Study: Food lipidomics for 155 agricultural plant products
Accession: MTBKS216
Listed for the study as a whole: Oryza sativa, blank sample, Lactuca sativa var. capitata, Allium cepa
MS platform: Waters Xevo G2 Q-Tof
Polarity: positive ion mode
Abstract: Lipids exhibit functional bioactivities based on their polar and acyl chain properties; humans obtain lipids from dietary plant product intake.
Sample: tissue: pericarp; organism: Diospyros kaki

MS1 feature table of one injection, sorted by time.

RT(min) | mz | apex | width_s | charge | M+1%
6.10 | 871.702 | 4.0e2 | 2 | - | -
6.10 | 896.693 | 3.5e2 | 3 | - | -
6.11 | 861.661 | 1.0e3 | 2 | - | -
6.11 | 139.127 | 5.2e2 | 2 | - | -
6.11 | 758.563 | 4.8e2 | 2 | - | -
6.11 | 689.495 | 4.7e2 | 2 | 1 | 59
6.11 | 111.092 | 4.5e2 | 3 | - | -
6.11 | 611.481 | 4.2e2 | 2 | - | -
6.11 | 524.538 | 4.2e2 | 2 | - | -
6.11 | 1031.790 | 8.0e2 | 2 | - | -
6.11 | 668.652 | 6.4e2 | 2 | - | -
6.11 | 870.714 | 5.1e2 | 4 | - | -
6.11 | 668.632 | 3.6e2 | 2 | - | -
6.11 | 554.427 | 3.4e2 | 4 | - | -
6.12 | 854.766 | 4.6e2 | 2 | - | -
6.12 | 688.481 | 4.2e2 | 7 | - | -
6.12 | 793.583 | 3.2e2 | 2 | - | -
6.12 | 491.519 | 5.8e2 | 1 | - | -
6.12 | 862.667 | 5.2e2 | 5 | - | -
6.12 | 777.595 | 4.2e2 | 1 | - | -
6.12 | 786.588 | 3.3e2 | 2 | - | -
6.13 | 301.219 | 5.4e2 | 3 | - | -
6.13 | 125.108 | 3.5e2 | 6 | - | -
6.13 | 812.726 | 9.5e2 | 3 | - | -
6.13 | 1031.819 | 6.9e2 | 1 | - | -
6.13 | 714.500 | 6.3e2 | 2 | - | -
6.13 | 795.624 | 5.0e2 | 1 | - | -
6.13 | 568.419 | 4.7e2 | 3 | - | -
6.14 | 1049.788 | 4.6e2 | 2 | - | -
6.14 | 183.150 | 3.6e2 | 3 | - | -
6.14 | 844.681 | 4.6e2 | 5 | 1 | 60
6.14 | 816.648 | 4.1e2 | 4 | - | -
6.14 | 570.433 | 4.0e2 | 1 | - | -
6.14 | 569.442 | 5.4e2 | 1 | - | -
6.14 | 747.612 | 4.9e2 | 1 | - | -
6.14 | 873.565 | 4.4e2 | 2 | - | -
6.15 | 874.755 | 5.2e2 | 2 | - | -
6.15 | 831.663 | 5.2e2 | 1 | - | -
6.15 | 139.128 | 4.0e2 | 4 | - | -
6.15 | 830.676 | 4.0e2 | 2 | - | -
6.15 | 810.601 | 3.5e2 | 7 | - | -
6.15 | 846.722 | 3.2e2 | 5 | - | -
6.15 | 169.135 | 8.1e2 | 8 | - | -
6.15 | 509.528 | 5.5e2 | 1 | - | -
6.15 | 710.676 | 4.3e2 | 1 | - | -
6.16 | 392.285 | 6.2e2 | 4 | - | -
6.16 | 840.763 | 3.6e2 | 2 | - | -
6.17 | 401.291 | 1.0e3 | 5 | 1 | 21
6.18 | 681.657 | 8.7e2 | 3 | - | -
6.18 | 139.125 | 4.5e2 | 8 | - | -
6.18 | 114.091 | 4.1e2 | 4 | - | -
6.19 | 1023.798 | 9.5e2 | 2 | 1 | 29
6.19 | 782.650 | 8.9e2 | 5 | 1 | 41
6.19 | 874.722 | 8.4e2 | 3 | - | -
6.19 | 846.700 | 5.8e2 | 6 | - | -
6.19 | 338.341 | 5.6e2 | 7 | - | -
6.19 | 129.103 | 5.5e2 | 7 | - | -
6.20 | 568.427 | 9.4e2 | 4 | - | -
6.20 | 1004.777 | 8.0e2 | 7 | - | -
6.20 | 782.638 | 7.0e2 | 7 | 1 | 52
6.20 | 711.655 | 4.9e2 | 3 | - | -
6.20 | 712.649 | 4.2e2 | 4 | - | -
6.20 | 838.698 | 4.1e2 | 7 | - | -
6.20 | 1049.801 | 6.4e2 | 5 | - | -
6.20 | 688.490 | 6.2e2 | 8 | - | -
6.20 | 165.126 | 4.7e2 | 5 | - | -
6.20 | 714.503 | 4.4e2 | 4 | - | -
6.20 | 841.674 | 3.6e2 | 4 | - | -
6.20 | 823.666 | 3.4e2 | 3 | - | -
6.20 | 407.374 | 3.2e2 | 4 | - | -
6.21 | 147.933 | 9.8e2 | 14 | - | -
6.21 | 779.624 | 4.1e2 | 8 | - | -
6.21 | 425.380 | 3.7e2 | 5 | - | -
6.22 | 857.533 | 5.3e2 | 4 | - | -
6.22 | 570.431 | 4.8e2 | 5 | - | -
6.22 | 872.721 | 4.2e2 | 5 | - | -
6.22 | 279.164 | 3.2e2 | 6 | - | -
6.23 | 716.506 | 4.1e2 | 5 | - | -
6.23 | 671.624 | 4.0e2 | 5 | - | -
6.24 | 769.667 | 8.3e2 | 5 | - | -
6.24 | 795.639 | 5.3e2 | 4 | - | -
6.24 | 879.651 | 5.3e2 | 4 | - | -
6.24 | 149.030 | 4.4e2 | 5 | - | -
6.24 | 777.615 | 4.0e2 | 6 | - | -
6.24 | 439.354 | 3.4e2 | 6 | - | -
6.24 | 125.108 | 3.4e2 | 9 | - | -
6.25 | 900.763 | 8.3e2 | 4 | 1 | 54
6.25 | 427.302 | 8.2e2 | 5 | - | -
6.25 | 151.122 | 3.4e2 | 7 | - | -
6.25 | 171.145 | 3.2e2 | 6 | - | -
6.26 | 692.623 | 1.0e3 | 4 | - | -
6.26 | 451.483 | 6.8e2 | 6 | - | -
6.26 | 901.757 | 5.4e2 | 4 | - | -
6.26 | 409.290 | 5.4e2 | 4 | - | -
6.26 | 165.131 | 4.0e2 | 11 | - | -
6.26 | 886.745 | 4.0e2 | 6 | - | -
6.26 | 766.650 | 3.7e2 | 5 | - | -
6.28 | 392.291 | 3.8e2 | 6 | - | -
6.29 | 796.629 | 8.6e2 | 5 | - | -
6.29 | 170.130 | 8.4e2 | 22 | - | -
6.30 | 696.630 | 4.0e2 | 3 | - | -
6.30 | 805.641 | 3.9e2 | 4 | - | -
6.31 | 469.502 | 6.3e2 | 3 | - | -
6.31 | 574.575 | 4.0e2 | 3 | - | -
6.31 | 149.020 | 1.1e3 | 5 | - | -
6.31 | 546.547 | 8.5e2 | 4 | - | -
6.31 | 1030.786 | 7.0e2 | 4 | - | -
6.31 | 167.035 | 4.9e2 | 10 | - | -
6.32 | 465.500 | 8.2e2 | 4 | - | -
6.32 | 547.535 | 5.1e2 | 3 | - | -
6.32 | 128.109 | 6.2e2 | 5 | - | -
6.32 | 129.103 | 5.7e2 | 3 | - | -
6.32 | 632.610 | 4.7e2 | 1 | - | -
6.32 | 427.473 | 3.8e2 | 5 | - | -
6.32 | 529.536 | 3.2e2 | 3 | - | -
6.33 | 794.627 | 4.8e2 | 3 | - | -
6.33 | 872.581 | 3.6e2 | 3 | - | -
6.33 | 575.498 | 3.5e2 | 1 | - | -
6.33 | 279.159 | 3.3e2 | 3 | - | -
6.33 | 183.152 | 3.2e2 | 2 | - | -
6.33 | 1031.799 | 5.5e2 | 5 | - | -
6.33 | 690.506 | 5.2e2 | 3 | - | -
6.33 | 588.597 | 4.6e2 | 1 | - | -
6.34 | 898.704 | 3.6e2 | 3 | - | -
6.34 | 638.591 | 3.6e2 | 2 | - | -
6.34 | 301.211 | 3.6e2 | 3 | - | -
6.34 | 546.536 | 4.9e2 | 2 | - | -
6.34 | 207.162 | 4.7e2 | 3 | - | -
6.34 | 1036.806 | 6.8e2 | 2 | - | -
6.34 | 1037.769 | 6.6e2 | 3 | - | -
6.34 | 653.582 | 4.2e2 | 2 | - | -
6.34 | 637.598 | 4.0e2 | 3 | - | -
6.34 | 673.613 | 3.8e2 | 3 | - | -
6.34 | 793.623 | 3.8e2 | 2 | - | -
6.35 | 147.933 | 9.3e2 | 4 | - | -
6.35 | 183.148 | 4.9e2 | 2 | - | -
6.35 | 1024.816 | 3.3e2 | 2 | - | -
6.35 | 190.962 | 6.3e2 | 3 | - | -
6.36 | 188.959 | 9.2e2 | 16 | - | -
6.36 | 1038.767 | 7.0e2 | 1 | - | -
6.36 | 555.451 | 4.2e2 | 5 | - | -
6.36 | 149.028 | 5.8e2 | 3 | - | -
6.37 | 167.036 | 3.8e2 | 4 | - | -
6.37 | 833.253 | 7.0e2 | 2 | - | -
6.38 | 782.570 | 3.8e2 | 3 | - | -
6.38 | 149.933 | 9.2e2 | 7 | - | -
6.38 | 756.543 | 3.8e2 | 1 | - | -
6.38 | 688.484 | 5.8e2 | 5 | - | -
6.38 | 853.680 | 4.2e2 | 2 | - | -
6.38 | 839.639 | 4.0e2 | 3 | - | -
6.38 | 797.626 | 3.9e2 | 2 | - | -
6.39 | 679.593 | 4.0e2 | 2 | - | -
6.39 | 777.626 | 6.7e2 | 4 | - | -
6.39 | 1025.798 | 6.1e2 | 3 | - | -
6.39 | 846.705 | 4.9e2 | 2 | 1 | 62
6.39 | 427.374 | 4.5e2 | 2 | - | -
6.39 | 714.509 | 4.4e2 | 2 | - | -
6.40 | 171.148 | 5.9e2 | 2 | - | -
6.40 | 1057.804 | 5.6e2 | 4 | - | -
6.40 | 836.233 | 3.6e2 | 3 | - | -
6.40 | 812.636 | 3.4e2 | 2 | - | -
6.41 | 397.383 | 6.5e2 | 1 | - | -
6.41 | 633.603 | 6.2e2 | 2 | - | -
6.41 | 183.152 | 4.2e2 | 4 | - | -
6.41 | 777.606 | 6.6e2 | 2 | - | -
6.41 | 846.711 | 3.8e2 | 2 | - | -
6.41 | 188.961 | 7.6e2 | 5 | - | -
6.42 | 1056.796 | 5.5e2 | 4 | - | -
6.42 | 595.439 | 5.4e2 | 4 | - | -
6.42 | 835.271 | 4.0e2 | 2 | - | -
6.42 | 555.438 | 5.5e2 | 2 | - | -
6.42 | 155.117 | 3.2e2 | 3 | - | -
6.43 | 779.627 | 7.0e2 | 3 | - | -
6.43 | 980.782 | 4.3e2 | 3 | - | -
6.43 | 183.147 | 4.2e2 | 2 | - | -
6.43 | 794.628 | 8.9e2 | 6 | - | -
6.43 | 853.693 | 5.5e2 | 2 | - | -
6.43 | 777.597 | 5.3e2 | 2 | - | -
6.43 | 695.681 | 4.3e2 | 3 | - | -
6.43 | 338.341 | 4.2e2 | 4 | - | -
6.44 | 190.955 | 6.3e2 | 3 | - | -
6.44 | 1024.816 | 5.0e2 | 2 | - | -
6.44 | 694.657 | 4.7e2 | 2 | - | -
6.44 | 279.162 | 4.5e2 | 3 | - | -
6.44 | 838.644 | 4.0e2 | 5 | - | -
6.44 | 982.786 | 3.7e2 | 3 | - | -
6.44 | 167.032 | 3.6e2 | 2 | - | -
6.44 | 822.642 | 3.6e2 | 3 | - | -
6.44 | 777.636 | 3.3e2 | 2 | - | -
6.44 | 427.379 | 6.8e2 | 2 | - | -
6.44 | 695.660 | 5.2e2 | 2 | - | -
6.45 | 647.468 | 8.8e2 | 2 | - | -
6.45 | 694.677 | 3.6e2 | 2 | - | -
6.45 | 1050.829 | 6.8e2 | 1 | - | -
6.45 | 1020.802 | 6.5e2 | 4 | - | -
6.45 | 778.614 | 4.4e2 | 3 | - | -
6.45 | 111.092 | 4.3e2 | 8 | - | -
6.45 | 853.637 | 3.5e2 | 2 | - | -
6.45 | 1049.852 | 3.2e2 | 3 | - | -
6.46 | 784.654 | 6.8e2 | 4 | - | -
6.46 | 716.629 | 5.2e2 | 2 | - | -
6.46 | 139.124 | 4.7e2 | 3 | - | -
6.46 | 1077.833 | 4.1e2 | 1 | - | -
6.46 | 1051.813 | 3.9e2 | 3 | - | -
6.46 | 149.931 | 8.1e2 | 6 | - | -
6.47 | 647.459 | 8.5e2 | 2 | - | -
6.47 | 637.590 | 4.5e2 | 4 | 1 | 38
6.47 | 169.132 | 8.0e2 | 2 | - | -
6.47 | 785.659 | 7.6e2 | 3 | - | -
6.47 | 648.452 | 5.6e2 | 3 | - | -
6.47 | 1021.823 | 5.0e2 | 2 | - | -
6.47 | 688.500 | 4.4e2 | 6 | - | -
6.47 | 425.378 | 4.2e2 | 4 | - | -
6.47 | 338.344 | 4.0e2 | 2 | - | -
6.48 | 755.356 | 7.3e2 | 3 | - | -
6.48 | 1013.742 | 5.3e2 | 3 | - | -
6.48 | 427.378 | 4.2e2 | 3 | - | -
6.48 | 555.436 | 4.2e2 | 2 | - | -
6.48 | 804.634 | 3.3e2 | 2 | - | -
6.48 | 753.361 | 5.7e2 | 1 | - | -
6.48 | 1048.851 | 4.2e2 | 4 | - | -
6.48 | 714.510 | 4.1e2 | 3 | - | -
6.49 | 1027.720 | 6.4e2 | 1 | - | -
6.49 | 151.124 | 6.1e2 | 3 | - | -
6.49 | 147.934 | 8.8e2 | 4 | - | -
6.49 | 784.664 | 7.8e2 | 4 | - | -
6.49 | 716.600 | 6.5e2 | 6 | - | -
6.49 | 755.340 | 4.8e2 | 2 | - | -
6.50 | 853.643 | 8.5e2 | 3 | - | -
6.50 | 1050.816 | 7.2e2 | 2 | - | -
6.50 | 856.679 | 3.2e2 | 2 | - | -
6.50 | 690.510 | 3.2e2 | 2 | - | -
6.51 | 409.381 | 7.0e2 | 6 | - | -
6.51 | 190.956 | 6.5e2 | 1 | - | -
6.51 | 171.150 | 7.0e2 | 4 | - | -
6.51 | 706.633 | 4.6e2 | 2 | - | -
6.51 | 1076.829 | 3.2e2 | 2 | - | -
6.52 | 825.678 | 3.7e2 | 5 | - | -
6.52 | 169.125 | 4.2e2 | 1 | - | -
6.52 | 392.292 | 3.9e2 | 2 | - | -
6.52 | 793.593 | 3.8e2 | 2 | - | -
6.53 | 423.452 | 5.5e2 | 5 | - | -
6.53 | 820.639 | 4.5e2 | 5 | - | -
6.53 | 875.551 | 3.8e2 | 3 | - | -
6.53 | 873.515 | 3.4e2 | 3 | - | -
6.53 | 169.135 | 8.0e2 | 2 | - | -
6.53 | 555.452 | 7.9e2 | 2 | - | -
6.53 | 1038.764 | 4.8e2 | 2 | - | -
6.53 | 777.616 | 9.0e2 | 6 | - | -
6.53 | 773.268 | 7.1e2 | 3 | - | -
6.53 | 854.640 | 4.5e2 | 3 | - | -
6.53 | 853.666 | 3.8e2 | 1 | - | -
6.54 | 774.280 | 6.4e2 | 3 | - | -
6.54 | 694.649 | 5.2e2 | 2 | - | -
6.54 | 338.345 | 4.4e2 | 3 | - | -
6.54 | 142.121 | 3.6e2 | 1 | - | -
6.54 | 301.217 | 3.4e2 | 5 | - | -
6.54 | 772.276 | 9.2e2 | 3 | - | -
6.54 | 825.690 | 5.3e2 | 4 | 1 | 66
6.54 | 807.639 | 3.4e2 | 3 | - | -
6.54 | 1462.984 | 3.3e2 | 3 | - | -
6.55 | 821.648 | 6.8e2 | 5 | - | -
6.55 | 1034.798 | 3.9e2 | 2 | - | -
6.55 | 279.160 | 3.8e2 | 2 | - | -
6.55 | 784.647 | 3.4e2 | 2 | - | -
6.55 | 856.692 | 7.2e2 | 2 | - | -
6.55 | 688.480 | 3.8e2 | 9 | - | -
6.55 | 805.609 | 3.2e2 | 1 | - | -
6.56 | 427.373 | 4.7e2 | 1 | - | -
6.56 | 338.341 | 3.7e2 | 3 | - | -
6.56 | 853.642 | 7.3e2 | 2 | - | -
6.56 | 751.627 | 4.6e2 | 3 | - | -
6.56 | 875.518 | 4.2e2 | 4 | - | -
6.56 | 507.516 | 3.4e2 | 2 | - | -
6.56 | 183.151 | 4.9e2 | 3 | - | -
6.56 | 716.510 | 3.2e2 | 2 | - | -
6.57 | 778.631 | 5.4e2 | 3 | - | -
6.57 | 853.622 | 3.7e2 | 3 | - | -
6.57 | 775.289 | 3.4e2 | 1 | - | -
6.57 | 170.131 | 8.6e2 | 4 | - | -
6.58 | 552.433 | 9.2e2 | 5 | - | -
6.58 | 1033.797 | 7.6e2 | 1 | - | -
6.58 | 824.682 | 6.6e2 | 5 | - | -
6.58 | 872.522 | 6.0e2 | 2 | - | -
6.58 | 589.516 | 5.1e2 | 2 | 1 | 45
6.58 | 822.659 | 4.8e2 | 2 | - | -
6.58 | 663.583 | 4.1e2 | 2 | - | -
6.58 | 777.600 | 7.3e2 | 3 | - | -
6.58 | 751.614 | 4.8e2 | 1 | - | -
6.58 | 151.124 | 4.2e2 | 6 | - | -
6.58 | 167.038 | 3.8e2 | 4 | - | -
6.58 | 392.285 | 3.7e2 | 3 | - | -
6.58 | 630.580 | 3.5e2 | 1 | - | -
6.58 | 824.702 | 3.5e2 | 3 | - | -
6.59 | 873.526 | 8.7e2 | 3 | - | -
6.59 | 111.093 | 6.4e2 | 1 | - | -
6.59 | 821.622 | 5.7e2 | 2 | - | -
6.59 | 787.573 | 4.0e2 | 2 | - | -
6.59 | 423.444 | 3.2e2 | 2 | - | -
6.60 | 824.663 | 5.7e2 | 4 | - | -
6.60 | 427.380 | 5.6e2 | 2 | - | -
6.60 | 696.682 | 4.6e2 | 3 | - | -
6.60 | 787.603 | 4.1e2 | 1 | 1 | 30
6.60 | 1032.820 | 3.7e2 | 4 | - | -
6.60 | 874.514 | 4.8e2 | 4 | - | -
6.60 | 714.506 | 3.9e2 | 5 | - | -
6.61 | 871.498 | 6.3e2 | 3 | - | -
6.61 | 793.618 | 5.2e2 | 2 | - | -
6.61 | 797.593 | 4.4e2 | 2 | - | -
6.61 | 820.643 | 4.4e2 | 3 | - | -
6.62 | 111.089 | 5.3e2 | 2 | - | -
6.63 | 988.736 | 8.3e2 | 1 | - | -
6.63 | 171.151 | 6.2e2 | 7 | - | -
6.64 | 860.733 | 6.4e2 | 4 | - | -
6.64 | 821.640 | 4.4e2 | 2 | - | -
6.64 | 866.685 | 4.2e2 | 3 | - | -
6.65 | 190.956 | 8.3e2 | 6 | - | -
6.65 | 983.795 | 6.9e2 | 4 | - | -
6.65 | 756.549 | 5.0e2 | 5 | - | -
6.65 | 392.291 | 6.3e2 | 1 | - | -
6.65 | 169.134 | 8.8e2 | 9 | - | -
6.65 | 552.423 | 4.1e2 | 1 | - | -
6.65 | 751.609 | 3.7e2 | 4 | - | -
6.66 | 151.119 | 6.6e2 | 1 | - | -
6.67 | 760.603 | 6.7e2 | 1 | - | -
6.67 | 128.107 | 5.7e2 | 2 | - | -
6.67 | 170.132 | 7.3e2 | 2 | - | -
6.67 | 338.344 | 4.7e2 | 2 | - | -
6.67 | 167.032 | 4.3e2 | 3 | - | -
6.67 | 199.175 | 3.2e2 | 6 | - | -
6.68 | 1034.822 | 4.9e2 | 3 | 1 | 99
6.68 | 301.218 | 3.9e2 | 3 | - | -
6.68 | 188.957 | 8.1e2 | 4 | - | -
6.68 | 279.162 | 3.8e2 | 3 | - | -
6.68 | 139.124 | 3.6e2 | 3 | - | -
6.68 | 111.090 | 3.6e2 | 3 | - | -
6.69 | 821.631 | 8.4e2 | 1 | - | -
6.69 | 820.633 | 5.5e2 | 3 | - | -
6.69 | 749.647 | 4.1e2 | 1 | - | -
6.69 | 171.146 | 4.8e2 | 2 | - | -
6.69 | 1026.810 | 4.5e2 | 2 | - | -
6.69 | 779.630 | 4.0e2 | 4 | - | -
6.69 | 823.650 | 3.8e2 | 1 | - | -
6.70 | 714.508 | 7.9e2 | 1 | 1 | 24
6.70 | 167.035 | 4.3e2 | 3 | - | -
6.71 | 749.628 | 1.0e3 | 2 | - | -
6.71 | 778.627 | 5.2e2 | 3 | - | -
6.72 | 750.620 | 1.1e3 | 4 | - | -
6.72 | 811.661 | 6.4e2 | 2 | - | -
6.72 | 793.613 | 4.6e2 | 7 | - | -
6.72 | 698.632 | 3.4e2 | 3 | 1 | 72
6.72 | 749.617 | 1.0e3 | 1 | - | -
6.73 | 810.675 | 9.8e2 | 2 | - | -
6.73 | 149.929 | 9.2e2 | 2 | - | -
6.73 | 655.553 | 6.7e2 | 3 | - | -
6.73 | 1052.831 | 5.6e2 | 3 | - | -
6.73 | 128.107 | 4.7e2 | 6 | - | -
6.73 | 142.127 | 4.7e2 | 3 | - | -
6.73 | 535.433 | 4.1e2 | 1 | - | -
6.73 | 710.639 | 3.8e2 | 2 | - | -
6.73 | 392.291 | 4.0e2 | 1 | - | -
6.73 | 821.615 | 6.5e2 | 2 | - | -
6.74 | 338.340 | 4.5e2 | 1 | - | -
6.74 | 553.437 | 3.3e2 | 2 | - | -
6.75 | 811.682 | 4.0e2 | 2 | - | -
6.75 | 207.159 | 3.5e2 | 5 | - | -
6.75 | 821.652 | 9.0e2 | 3 | - | -
6.75 | 824.663 | 4.9e2 | 2 | - | -
6.75 | 720.644 | 4.8e2 | 4 | 1 | 63
6.75 | 1009.819 | 4.0e2 | 2 | - | -
6.75 | 279.160 | 3.8e2 | 2 | - | -
6.76 | 820.636 | 1.0e3 | 2 | - | -
6.76 | 810.664 | 6.1e2 | 1 | - | -
6.76 | 822.623 | 6.1e2 | 2 | - | -
6.76 | 798.641 | 3.8e2 | 3 | - | -
6.76 | 724.670 | 9.4e2 | 1 | - | -
6.77 | 672.623 | 3.5e2 | 3 | - | -
6.77 | 301.218 | 4.0e2 | 2 | - | -
6.78 | 797.658 | 3.5e2 | 2 | - | -
6.79 | 779.642 | 6.9e2 | 2 | - | -
6.79 | 480.522 | 3.4e2 | 3 | - | -
6.79 | 139.126 | 3.2e2 | 3 | - | -
6.79 | 147.931 | 1.1e3 | 5 | - | -
6.79 | 183.150 | 4.2e2 | 1 | - | -
6.80 | 822.640 | 8.3e2 | 5 | - | -
6.80 | 129.103 | 4.5e2 | 8 | - | -
6.80 | 823.666 | 3.9e2 | 2 | - | -
6.80 | 139.121 | 3.7e2 | 3 | - | -
6.80 | 714.505 | 4.7e2 | 2 | - | -
6.80 | 338.339 | 3.9e2 | 2 | - | -
6.81 | 167.035 | 3.3e2 | 6 | - | -
6.82 | 684.634 | 9.9e2 | 2 | - | -
6.82 | 535.421 | 4.9e2 | 4 | - | -
6.82 | 111.090 | 4.6e2 | 4 | - | -
6.83 | 820.639 | 6.3e2 | 2 | - | -
6.83 | 660.621 | 3.7e2 | 2 | - | -
6.83 | 777.594 | 5.8e2 | 1 | - | -
6.83 | 535.437 | 4.6e2 | 3 | - | -
6.83 | 454.497 | 1.1e3 | 3 | - | -
6.83 | 574.572 | 9.9e2 | 4 | - | -
